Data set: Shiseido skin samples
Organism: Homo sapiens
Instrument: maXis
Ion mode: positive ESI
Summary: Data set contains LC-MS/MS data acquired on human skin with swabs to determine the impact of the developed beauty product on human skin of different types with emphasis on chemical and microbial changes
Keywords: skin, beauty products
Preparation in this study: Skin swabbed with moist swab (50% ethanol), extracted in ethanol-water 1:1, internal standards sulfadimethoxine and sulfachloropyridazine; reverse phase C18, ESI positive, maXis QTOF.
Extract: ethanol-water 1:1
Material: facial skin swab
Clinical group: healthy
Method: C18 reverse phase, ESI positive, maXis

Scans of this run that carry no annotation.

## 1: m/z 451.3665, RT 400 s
451.372	100
433.198	41
133.086	34
434.198	32
283.180	32
257.252	30
89.065	24
161.136	20
135.091	19
430.401	18

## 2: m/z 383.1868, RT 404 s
383.185	100
381.285	12
142.970	11
101.077	10
225.219	10
366.362	10
109.104	8
262.114	7
355.809	7
337.305	6

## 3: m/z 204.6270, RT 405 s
193.117	100
149.015	77
131.003	54
167.022	54
156.984	35
184.114	30
169.158	27
202.131	27
174.058	23
185.031	23

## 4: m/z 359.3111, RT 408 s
359.306	100
299.275	41
163.146	19
149.131	19
189.167	11
107.087	10
316.301	10
243.207	9
176.155	9
135.115	9

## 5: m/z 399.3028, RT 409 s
339.271	100
381.341	17
397.291	16
281.129	12
381.306	12
397.253	10
227.135	9
263.056	9
313.865	9
341.188	9

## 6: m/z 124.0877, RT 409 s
124.089	100
107.061	8

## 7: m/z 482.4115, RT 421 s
465.375	100
465.220	56
109.097	49
299.059	47
440.299	45
480.323	44
315.222	42
311.876	40
269.186	39
132.072	39

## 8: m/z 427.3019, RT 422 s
347.314	100
427.303	88
151.097	46
348.319	30
147.119	19
251.205	16
152.089	16
231.054	16
419.294	16
90.065	16

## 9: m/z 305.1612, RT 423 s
303.159	100
269.179	95
179.003	85
290.280	55
303.290	54

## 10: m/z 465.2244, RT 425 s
465.220	100
271.193	25
369.304	21
370.295	18
269.184	17
403.276	17
385.266	13
284.860	12
183.212	10
315.223	9

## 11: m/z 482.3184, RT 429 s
210.115	100
466.220	83
133.143	82
286.143	82
177.115	78
118.963	76
479.806	74
255.229	72
471.814	71
279.052	70

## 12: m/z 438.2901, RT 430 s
438.289	100
427.801	13
400.340	11
418.338	9
329.690	9
355.343	9
97.105	8
427.288	8
166.095	8
133.085	7

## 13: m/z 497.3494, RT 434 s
497.346	100
283.177	27
283.264	14
133.085	7
495.275	7
233.939	6
495.340	6
181.134	5
292.089	5
285.187	5

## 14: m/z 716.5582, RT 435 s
716.552	100
674.927	16
283.272	16
714.765	14
469.314	13
458.356	13
713.551	13
284.262	11
327.204	11
284.200	11

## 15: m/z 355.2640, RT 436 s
355.265	100
265.257	53
339.302	26
313.294	13
293.182	12
265.299	12
283.278	11
324.133	11
99.061	10
353.260	10

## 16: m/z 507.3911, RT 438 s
283.264	100
269.247	53
284.264	34
270.251	21
507.393	20
166.092	6
284.065	6
446.355	5
223.967	5
332.844	5

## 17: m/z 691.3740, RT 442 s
691.369	100
309.281	13
571.411	12
689.465	12
688.466	11
177.109	8
325.320	6
687.454	5
133.085	5
689.404	5

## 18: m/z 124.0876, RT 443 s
124.087	100
123.087	14
123.987	10

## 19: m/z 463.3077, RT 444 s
463.302	100
423.252	23
416.766	15
363.309	14
425.367	14
161.133	13
111.114	13
285.289	12
348.856	10
127.116	10

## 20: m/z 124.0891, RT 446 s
124.089	100
93.956	14
105.000	14

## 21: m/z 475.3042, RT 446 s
307.107	100
419.236	92
363.170	89
251.051	71
475.299	67
449.043	40
175.115	33
440.020	27
176.079	26
381.219	26

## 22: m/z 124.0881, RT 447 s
124.087	100
100.524	2

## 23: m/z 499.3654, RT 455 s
499.360	100
497.335	43
497.270	13
240.914	11
191.106	11
334.084	10
435.251	10
243.935	10
339.341	10
317.934	10

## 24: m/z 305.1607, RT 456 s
305.158	100
234.995	8
247.130	7
215.043	6
303.106	6
176.987	5
232.070	5
238.906	3

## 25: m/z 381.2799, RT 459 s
381.280	100
295.151	14
364.316	12
321.871	12
265.165	12
361.365	12
215.143	9
356.767	9
365.185	9

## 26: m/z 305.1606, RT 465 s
305.159	100
219.003	7
299.675	6
263.893	5
269.200	4
262.896	1

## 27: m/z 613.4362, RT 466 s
613.429	100
607.866	6
311.294	6
285.805	5
517.779	5
446.948	4
331.170	4
195.118	4
202.108	4
287.145	3

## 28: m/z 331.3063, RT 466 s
221.226	100
300.977	83
251.284	63
295.303	63
115.963	56
313.301	54
313.202	53
221.197	46
304.813	45
249.182	29

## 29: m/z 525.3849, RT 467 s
525.379	100
523.358	35
451.134	13
507.427	12
171.101	12
469.347	10
505.688	10
132.988	9
142.938	9
162.907	9

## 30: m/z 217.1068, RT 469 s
176.135	100
133.926	71
215.089	59
175.955	39
174.954	27
174.199	21

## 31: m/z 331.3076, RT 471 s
331.304	100
112.114	27
131.089	20
132.092	19
162.917	19
313.289	18
215.065	17
167.059	17
313.209	15
314.316	15

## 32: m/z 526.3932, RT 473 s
526.387	100
213.162	38
467.344	36
135.077	32
121.065	31
252.879	28
221.145	25
93.069	23
407.342	23
137.124	22

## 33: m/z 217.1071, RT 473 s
217.103	100
121.066	20
80.947	11

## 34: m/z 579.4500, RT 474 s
311.295	100
579.443	23
312.297	15
297.280	14
273.028	7
556.269	7
411.098	7
474.403	7
134.092	6
133.083	6

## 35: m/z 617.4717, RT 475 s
615.438	100
467.985	29
371.215	24
608.207	21
177.107	19
307.123	19
612.753	19
267.011	18
175.146	17
615.579	17

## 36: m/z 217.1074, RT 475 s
217.105	100
190.078	23
178.111	20
199.130	11
161.112	4

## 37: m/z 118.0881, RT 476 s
118.086	100
101.038	11

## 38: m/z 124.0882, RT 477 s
124.087	100
84.064	5

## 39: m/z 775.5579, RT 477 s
775.549	100
773.516	12
118.085	6
748.657	6
693.681	6
389.202	6
614.327	6
209.089	5
368.393	5
742.197	5

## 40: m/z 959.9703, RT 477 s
959.967	100
776.477	35
957.371	34
354.277	32
666.666	32
287.140	28
735.436	28
312.299	28
452.187	28
743.301	28

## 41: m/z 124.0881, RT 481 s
124.086	100
116.949	3

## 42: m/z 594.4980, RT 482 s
577.473	100
205.068	56
133.086	40
578.460	36
405.342	32
439.335	31
456.238	30
592.442	29
394.847	25
490.164	24

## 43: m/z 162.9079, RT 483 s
162.103	100
163.124	35
162.908	21
161.451	4

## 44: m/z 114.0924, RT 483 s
114.090	100
111.510	27

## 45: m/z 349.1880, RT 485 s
349.185	100
331.303	37
181.876	17
143.085	15
245.232	14
169.157	8
87.103	4

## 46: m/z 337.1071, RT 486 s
337.105	100
110.074	37
317.872	25

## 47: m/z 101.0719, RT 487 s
101.070	100

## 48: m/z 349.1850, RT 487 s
149.097	100
81.066	98
218.026	89
322.161	72
263.070	62
331.299	34

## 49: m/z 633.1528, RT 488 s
633.151	100
631.420	8
631.485	7
373.097	6
133.084	4
631.027	4
596.197	4
225.053	4
308.863	4
384.729	4

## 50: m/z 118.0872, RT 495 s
118.087	100
118.114	7

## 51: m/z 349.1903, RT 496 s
331.300	100
332.307	21
333.279	20
313.291	19
194.135	18
180.035	17
332.788	13
334.917	12
333.382	10

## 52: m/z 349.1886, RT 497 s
349.186	100
331.305	24
117.958	15
333.292	14
347.272	12
302.825	12
313.299	12
333.204	6

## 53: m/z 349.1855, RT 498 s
349.186	100
331.303	22
224.882	14
347.284	11
347.218	8
253.906	7
233.195	7
288.117	6

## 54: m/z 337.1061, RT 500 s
337.109	100
333.015	29
210.109	16
334.095	7

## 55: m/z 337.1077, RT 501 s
337.105	100
332.894	47
166.110	35
329.886	29
95.085	29
185.171	28
278.883	27
218.863	27
82.946	26
311.867	19

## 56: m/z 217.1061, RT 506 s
217.107	100
175.101	10
80.949	8
199.165	2

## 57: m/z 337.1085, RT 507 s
337.105	100
335.221	46
288.985	42
198.018	41
321.314	39
260.852	36
290.884	27
253.945	24

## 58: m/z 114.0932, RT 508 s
114.091	100
114.076	18
113.105	7

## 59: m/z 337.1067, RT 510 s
337.105	100
111.115	20
290.243	17
132.992	13
198.028	12
335.274	12
112.062	5

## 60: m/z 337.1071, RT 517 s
337.105	100
181.052	27
184.888	24
328.081	21
335.172	20
311.880	17
